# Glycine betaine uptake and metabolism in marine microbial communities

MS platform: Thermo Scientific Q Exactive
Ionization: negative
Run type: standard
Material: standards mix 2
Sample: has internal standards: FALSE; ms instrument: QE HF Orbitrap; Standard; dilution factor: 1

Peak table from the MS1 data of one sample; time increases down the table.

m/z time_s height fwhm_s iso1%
61.9912 247 1.6e5 5 -
146.9651 248 2.3e5 17 -
298.0039 248 1.3e5 10 -
61.0367 248 1.2e5 16 -
102.0266 248 8.1e5 29 -
154.0865 248 1.5e5 34 -
120.0557 249 6.6e5 4 -
130.0400 249 5.0e5 5 -
89.0232 249 1.6e5 26 -
61.0359 250 3.3e5 36 -
152.0379 250 2.9e5 13 -
208.0613 250 1.4e5 27 -
74.0235 252 1.4e5 5 -
100.0029 252 1.2e5 9 -
227.9131 253 2.3e5 37 -
60.9823 254 9.3e5 8 -
250.9957 254 2.8e5 17 -
112.0223 254 2.0e5 13 -
96.9762 254 1.6e5 39 -
144.0445 254 1.4e5 8 -
336.3277 255 1.4e5 5 -
265.9435 256 1.3e5 10 -
134.8937 257 1.4e5 32 -
250.0947 258 7.7e5 25 -
71.0126 258 7.5e5 32 -
135.0434 258 1.7e5 26 -
315.0887 258 1.7e5 11 -
174.0553 259 1.5e5 12 -
272.0770 259 1.4e5 16 -
106.9797 259 1.1e5 11 -
281.2488 259 1.0e5 20 -
130.0401 259 3.9e5 4 -
61.9981 259 1.9e5 16 -
112.9845 259 1.4e5 37 -
146.0238 259 1.3e5 25 -
132.0558 260 9.7e5 4 -
145.0510 260 9.0e5 4 -
65.0133 260 8.7e5 6 -
92.0242 260 7.1e5 4 -
120.0556 260 6.2e5 4 -
